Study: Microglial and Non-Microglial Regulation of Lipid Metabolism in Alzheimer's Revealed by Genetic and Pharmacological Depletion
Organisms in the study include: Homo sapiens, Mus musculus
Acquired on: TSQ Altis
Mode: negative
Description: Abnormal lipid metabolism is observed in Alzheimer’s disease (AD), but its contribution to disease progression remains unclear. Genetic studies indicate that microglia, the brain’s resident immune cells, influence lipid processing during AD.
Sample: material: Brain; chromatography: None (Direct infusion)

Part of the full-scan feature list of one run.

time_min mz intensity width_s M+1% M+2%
0.24 951.6 4.3e4 7 - -
0.24 991.7 3.7e4 14 - -
0.25 809.5 1.3e5 37 - -
0.25 683.2 9.6e4 16 - -
0.25 876.5 8.1e4 8 60 -
0.25 802.7 7.8e4 10 - -
0.25 894.4 6.5e4 5 - -
0.25 608.4 6.3e4 7 - -
0.25 704.6 5.8e4 24 - -
0.25 932.1 5.7e4 15 - -
0.25 668.4 5.7e4 8 - -
0.25 654.0 5.5e4 11 - -
0.25 692.4 5.5e4 10 - -
0.25 662.7 5.3e4 15 - -
0.25 867.1 5.0e4 5 - -
0.25 646.8 5.0e4 11 - -
0.25 674.2 4.8e4 10 - -
0.25 626.8 4.5e4 8 - -
0.25 997.7 3.8e4 8 - -
0.25 901.0 3.8e4 6 - -
0.25 939.9 3.7e4 6 - -
0.25 949.7 3.6e4 14 - -
0.25 929.3 3.6e4 19 - -
0.25 896.7 3.5e4 4 - -
0.25 994.2 3.0e4 9 - -
0.27 782.5 1.4e5 18 - -
0.27 648.7 7.1e4 8 - -
0.27 682.8 7.1e4 16 - -
0.27 623.4 6.3e4 16 - -
0.27 699.5 6.0e4 18 - -
0.27 642.3 5.8e4 7 - -
0.27 633.5 5.7e4 10 - -
0.27 916.6 5.7e4 13 66 -
0.27 664.5 5.6e4 10 - -
0.27 607.4 5.3e4 9 - -
0.27 620.2 5.2e4 24 - -
0.27 899.2 5.1e4 16 - -
0.27 615.8 5.0e4 10 - -
0.27 671.4 4.8e4 10 - -
0.27 982.6 4.3e4 10 - -
0.27 976.2 3.4e4 10 - -
0.27 874.8 3.3e4 7 - -
0.28 789.6 1.9e5 13 - -
0.28 658.4 8.5e4 28 - -
0.28 675.8 8.1e4 11 - -
0.28 605.6 7.4e4 13 - -
0.28 828.4 7.2e4 14 - -
0.28 640.7 6.8e4 8 - -
0.28 761.6 6.7e4 15 - -
0.28 904.7 6.3e4 11 - -
0.28 703.4 6.1e4 11 - -
0.28 945.3 4.9e4 4 - -
0.28 946.3 4.7e4 12 76 -
0.28 994.6 4.6e4 34 - -
0.28 962.3 4.5e4 36 - -
0.28 604.6 4.4e4 14 - -
0.29 700.5 3.2e5 32 - -
0.29 813.5 7.8e4 12 - -
0.29 721.4 7.2e4 14 - -
0.29 803.5 6.6e4 14 - -
0.29 705.9 6.4e4 13 - -
0.29 912.4 5.9e4 8 - -
0.29 666.5 5.3e4 19 - -
0.29 652.5 5.3e4 17 - -
0.29 974.2 5.0e4 20 - -
0.29 909.0 5.0e4 6 - -
0.29 996.4 4.8e4 5 - -
0.29 930.8 4.8e4 17 - -
0.29 972.9 4.4e4 9 - -
0.29 897.4 4.4e4 24 - -
0.29 901.5 4.2e4 30 - -
0.29 940.5 4.1e4 13 - -
0.29 925.5 4.0e4 11 - -
0.29 715.0 3.9e4 8 - -
0.31 771.7 9.7e4 10 - -
0.31 850.5 8.7e4 12 - -
0.31 634.0 7.7e4 8 - -
0.31 639.1 7.1e4 23 - -
0.31 602.5 7.0e4 21 - -
0.31 609.9 6.9e4 8 - -
0.31 894.9 6.5e4 3 - -
0.31 803.2 6.1e4 10 - -
0.31 827.4 5.8e4 18 - -
0.31 894.1 5.2e4 3 - -
0.31 893.3 5.1e4 21 - -
0.31 961.9 4.6e4 6 - -
0.31 696.6 4.5e4 11 - -
0.31 968.7 4.5e4 9 - -
0.31 933.5 4.1e4 18 - -
0.31 697.6 3.8e4 4 - -
0.32 717.5 1.1e5 21 - -
0.32 707.1 6.5e4 11 - -
0.32 657.1 5.8e4 17 - -
0.32 643.8 5.5e4 28 - -
0.32 875.6 4.8e4 3 - -
0.32 691.2 4.6e4 14 - -
0.32 954.0 4.4e4 7 - -
0.32 971.6 4.3e4 14 - -
0.32 977.8 3.5e4 14 - -
0.32 950.7 3.4e4 9 - -
0.32 998.4 3.0e4 13 - -
0.33 785.3 7.7e4 13 - -
0.33 674.5 7.0e4 14 - -
0.33 609.0 6.6e4 14 - -
0.33 952.7 6.4e4 18 - -
0.33 670.2 6.1e4 14 - -
0.33 801.7 5.6e4 26 - -
0.33 620.9 5.6e4 21 - -
0.33 641.1 5.6e4 31 - -
0.33 992.6 4.9e4 6 - -
0.33 936.0 4.2e4 6 - -
0.33 908.0 3.8e4 6 - -
0.33 979.0 3.7e4 8 - -
0.33 924.0 3.7e4 4 - -
0.33 944.9 3.7e4 10 - -
0.33 990.0 2.9e4 23 - -
0.35 760.7 1.1e5 18 - -
0.35 786.0 8.2e4 6 - -
0.35 663.5 6.7e4 6 - -
0.35 669.6 6.4e4 3 - -
0.35 630.8 6.3e4 15 - -
0.35 879.7 6.0e4 6 - -
0.35 905.5 5.4e4 9 - -
0.35 941.5 5.1e4 18 - -
0.35 828.8 5.0e4 5 - -
0.36 863.6 8.9e4 20 - -
0.36 761.3 8.6e4 21 - -
0.36 658.0 8.4e4 12 - -
0.36 815.5 7.9e4 25 - -
0.36 649.5 7.9e4 6 - -
0.36 782.0 7.8e4 6 - -
0.36 705.2 6.9e4 28 - -
0.36 714.2 6.8e4 17 - -
0.36 603.4 5.7e4 14 - -
0.36 853.6 5.2e4 21 - -
0.36 943.1 5.0e4 17 - -
0.36 969.4 4.5e4 4 - -
0.36 965.9 4.1e4 17 - -
0.36 961.4 4.1e4 23 - -
0.37 713.7 5.8e4 23 - -
0.37 902.1 5.6e4 12 - -
0.37 982.3 5.5e4 3 - -
0.37 977.4 5.5e4 9 - -
0.37 612.2 5.2e4 16 - -
0.37 608.3 5.1e4 6 - -
0.37 697.1 4.7e4 18 - -
0.37 990.3 4.6e4 13 82 -
0.37 953.6 4.1e4 11 - -
0.37 967.1 4.1e4 15 - -
0.37 975.6 4.0e4 22 - -
0.37 962.8 4.0e4 18 - -
0.37 971.1 3.6e4 8 - -
0.37 913.0 3.4e4 10 - -
0.37 985.7 3.3e4 17 - -
0.39 659.8 8.6e4 7 - -
0.39 705.5 7.2e4 6 72 -
0.39 653.1 7.1e4 18 - -
0.39 651.0 7.0e4 18 67 -
0.39 849.2 6.9e4 6 - -
0.39 928.5 6.8e4 10 - -
0.39 919.1 6.1e4 9 - -
0.39 918.4 5.7e4 25 - -
0.39 671.8 5.3e4 8 - -
0.39 721.7 4.2e4 8 - -
0.40 826.4 9.2e4 22 - -
0.40 609.5 7.0e4 6 - -
0.40 946.7 6.9e4 7 58 -
0.40 604.9 6.5e4 14 - -
0.40 734.8 6.1e4 22 - -
0.40 872.7 6.1e4 13 - -
0.40 647.2 6.1e4 6 - -
0.40 891.8 5.9e4 12 - -
0.40 636.4 5.7e4 5 - -
0.40 936.5 5.6e4 10 - -
0.40 935.4 4.8e4 17 - -
0.40 911.2 4.7e4 19 - -
0.40 963.6 4.3e4 18 - -
0.41 753.5 1.8e5 20 - -
0.41 851.5 7.4e4 18 - -
0.41 859.5 7.3e4 16 - -
0.41 638.4 7.2e4 8 - -
0.41 662.1 7.2e4 12 - -
0.41 612.9 5.9e4 28 - -
0.41 617.3 5.1e4 11 - -
0.41 998.0 4.1e4 9 88 -
0.41 959.2 4.1e4 6 86 -
0.41 940.2 3.9e4 6 - -
0.41 981.7 3.5e4 11 - -
0.41 925.9 3.4e4 6 - -
0.43 661.4 6.9e4 8 - -
0.43 622.6 6.8e4 29 - -
0.43 640.0 6.6e4 22 - -
0.43 649.0 6.5e4 13 - -
0.43 682.4 6.3e4 24 - -
0.43 637.3 6.1e4 11 - -
0.43 664.7 5.6e4 10 - -
0.43 618.0 5.6e4 9 - -
0.44 870.9 8.3e4 5 79 -
0.44 672.7 7.7e4 10 - -
0.44 697.9 7.6e4 4 - -
0.44 641.9 5.8e4 21 - -
0.44 625.2 5.3e4 10 - -
0.44 978.5 5.0e4 15 - -
0.44 972.3 5.0e4 18 82 -
0.44 706.8 4.6e4 13 - -
0.44 922.0 3.9e4 8 - -
0.44 990.8 3.6e4 26 - -
0.44 928.2 3.6e4 9 - -
0.45 771.4 8.0e4 32 - -
0.45 759.8 7.1e4 12 - -
0.45 720.1 5.1e4 6 - -
0.45 989.5 4.1e4 13 - -
0.47 626.1 6.5e4 16 - -
0.47 758.1 6.3e4 4 - -
0.47 623.6 6.1e4 7 - -
0.47 663.1 6.0e4 30 - -
0.47 877.2 5.7e4 23 - -
0.47 655.5 4.7e4 9 - -
0.47 640.5 4.1e4 6 - -
0.48 850.5 7.9e4 12 - -
0.48 908.6 6.9e4 14 - -
0.48 657.3 6.4e4 11 - -
0.48 950.3 5.2e4 21 - -
0.48 970.6 4.6e4 9 - -
0.48 925.1 4.4e4 10 - -
0.48 954.8 4.3e4 11 - -
0.48 670.5 4.1e4 10 - -
0.48 992.0 3.9e4 11 - -
0.49 718.3 8.8e4 6 - -
0.49 715.9 8.2e4 6 - -
0.49 870.2 7.2e4 7 - -
0.49 876.9 7.0e4 6 - -
0.49 628.3 6.9e4 18 - -
0.49 735.3 6.9e4 8 - -
0.49 861.0 6.5e4 10 - -
0.49 630.6 6.4e4 13 - -
0.49 707.5 6.1e4 13 - -
0.49 667.3 6.0e4 9 - -
0.49 646.1 6.0e4 17 - -
0.49 914.5 5.9e4 22 74 -
0.49 706.3 5.3e4 4 - -
0.49 603.7 5.3e4 10 - -
0.49 992.3 5.1e4 10 - -
0.49 932.5 4.6e4 12 - -
0.49 906.0 4.0e4 10 - -
0.49 882.0 4.0e4 4 - -
0.49 947.1 3.6e4 8 - -
0.51 738.8 1.2e5 13 - -
0.51 895.9 5.9e4 4 - -
0.51 899.5 5.4e4 7 - -
0.51 876.1 5.2e4 13 - -
0.51 647.6 5.0e4 17 - -
0.51 910.0 4.9e4 7 - -
0.51 984.8 4.7e4 26 - -
0.51 923.9 3.5e4 8 - -
0.52 642.8 7.1e4 21 - -
0.52 613.5 5.5e4 22 - -
0.52 904.5 5.1e4 23 - -
0.52 634.4 5.0e4 12 - -
0.52 945.2 4.4e4 3 - -
0.52 950.6 3.9e4 17 - -
0.52 875.3 3.8e4 12 - -
0.52 987.3 3.3e4 9 - -
0.53 634.8 7.5e4 11 - -
0.53 872.1 5.8e4 10 - -
0.53 604.1 5.5e4 7 - -
0.53 668.0 5.4e4 45 - -
0.53 925.5 5.2e4 5 - -
0.53 897.6 4.9e4 11 - -
0.53 935.9 3.5e4 6 - -
0.53 975.2 3.5e4 9 - -
0.55 714.5 8.6e4 35 - -
0.55 644.4 6.4e4 15 - -
0.55 690.9 6.3e4 6 - -
0.55 654.8 6.2e4 24 - -
0.55 627.5 6.0e4 10 - -
0.55 741.2 6.0e4 8 - -
0.55 736.7 5.7e4 13 - -
0.55 625.6 5.3e4 5 - -
0.55 939.7 5.2e4 5 75 -
0.55 970.3 4.8e4 19 - -
0.55 651.6 4.2e4 22 - -
0.55 973.1 4.0e4 12 - -
0.55 967.2 3.9e4 12 - -
0.55 958.0 3.7e4 10 - -
0.56 627.0 7.8e4 18 - -
0.56 636.8 6.1e4 14 - -
0.56 697.3 5.7e4 18 - -
0.56 619.8 5.7e4 9 - -
0.56 851.1 5.1e4 4 - -
0.56 615.9 4.7e4 12 - -
0.56 892.7 4.1e4 11 - -
0.56 956.9 3.8e4 22 - -
0.57 629.9 7.1e4 10 - -
0.57 856.9 6.6e4 6 - -
0.57 629.1 6.5e4 18 - -
0.57 618.3 5.5e4 18 - -
0.57 644.7 5.2e4 15 - -
0.57 875.5 4.8e4 9 - -
0.57 977.9 3.0e4 10 - -
0.59 815.6 8.5e4 4 - -
0.59 880.8 8.1e4 14 - -
0.59 671.1 6.4e4 21 - -
0.59 906.8 5.1e4 14 - -
0.59 971.0 5.1e4 6 - -
0.59 919.5 4.7e4 18 - -
0.59 735.6 4.4e4 7 - -
0.59 608.0 4.3e4 10 - -
0.59 912.0 3.9e4 14 - -
0.60 714.9 7.5e4 4 - -
0.60 901.0 4.9e4 16 - -
0.60 957.4 4.1e4 14 - -
0.60 961.0 3.8e4 6 - -
0.61 786.2 9.9e4 3 - -
0.61 681.9 6.2e4 14 - -
0.61 655.3 6.0e4 12 - -
0.61 674.8 5.6e4 6 - -
0.61 999.5 4.4e4 15 - -
0.61 988.9 4.1e4 5 - -
0.63 721.1 5.3e4 11 - -
0.63 905.0 4.6e4 6 - -
0.63 626.0 4.4e4 14 - -
0.63 895.6 3.7e4 6 - -
0.63 979.9 2.6e4 13 - -
0.64 656.8 7.5e4 8 - -
0.64 798.9 6.9e4 10 - -
0.64 632.8 5.7e4 12 - -
0.64 623.8 5.1e4 15 - -
0.64 621.6 5.1e4 7 - -
0.64 916.2 4.7e4 6 - -
0.64 683.6 4.4e4 11 - -
0.64 649.3 4.0e4 7 - -
0.64 691.5 3.9e4 8 - -
0.65 962.6 7.5e4 4 - -
0.65 651.1 6.0e4 10 - -
0.65 704.6 5.7e4 8 - -
0.65 986.1 5.0e4 6 - -
0.65 625.5 4.9e4 14 - -
0.65 989.3 4.8e4 10 - -
0.65 937.2 2.9e4 6 - -
0.67 658.6 7.6e4 11 - -
0.67 755.0 7.4e4 7 - -
0.67 676.6 6.4e4 19 - -
0.67 929.7 4.5e4 17 - -
0.67 895.1 4.1e4 8 - -
0.68 602.9 6.4e4 8 - -
0.68 604.9 5.0e4 8 - -
0.68 712.7 4.9e4 7 - -
0.68 934.0 4.8e4 6 - -
0.68 668.4 4.5e4 10 - -
0.68 991.5 4.4e4 13 - -
0.68 896.2 4.2e4 11 - -
0.69 884.2 1.0e5 6 - -
0.69 676.1 9.7e4 26 - -
0.69 703.7 7.7e4 17 - -
0.69 864.3 7.2e4 13 - -
0.69 715.3 6.9e4 5 - -
0.69 624.9 6.7e4 22 - -
0.69 635.2 6.2e4 26 - -
0.69 656.2 5.6e4 15 - -
0.69 986.9 4.8e4 6 - -
0.69 925.4 4.5e4 11 - -
0.69 974.7 4.1e4 16 - -
0.69 957.9 2.7e4 5 - -
0.69 912.9 2.6e4 5 - -
0.71 758.8 6.5e4 6 - -
0.71 627.9 6.3e4 14 - -
0.71 657.2 5.6e4 8 - -
0.71 640.9 5.3e4 3 - -
0.71 877.3 5.1e4 10 - -
0.71 902.0 5.0e4 6 - -
0.71 958.6 4.7e4 18 - -
0.71 697.8 4.3e4 10 - -
0.71 928.7 4.2e4 6 - -
0.71 935.7 3.3e4 7 - -
0.72 761.0 8.2e4 5 - -
0.72 855.0 5.7e4 5 - -
0.72 848.2 5.6e4 8 - -
0.72 938.7 5.4e4 10 - -
0.72 964.9 5.2e4 12 - -
0.72 994.2 4.0e4 10 - -
0.72 976.9 3.3e4 6 - -
0.73 837.7 1.0e5 5 - -
0.73 831.1 8.5e4 10 84 -
0.73 966.4 6.0e4 6 - -
0.73 909.1 6.0e4 10 - -
0.73 720.1 5.4e4 6 - -
0.73 878.0 5.4e4 9 - -
0.73 975.5 5.3e4 10 - -
0.73 639.9 5.1e4 3 - -
0.73 875.7 5.1e4 6 - -
0.75 784.0 1.0e5 9 - -
0.75 870.8 6.8e4 14 - -
0.75 861.2 5.9e4 10 - -
0.75 623.1 5.8e4 15 - -
0.75 948.3 5.8e4 19 - -
0.75 955.8 4.3e4 10 - -
0.75 936.9 4.2e4 12 86 -
0.75 980.8 2.6e4 9 - -
0.76 667.0 6.4e4 26 - -
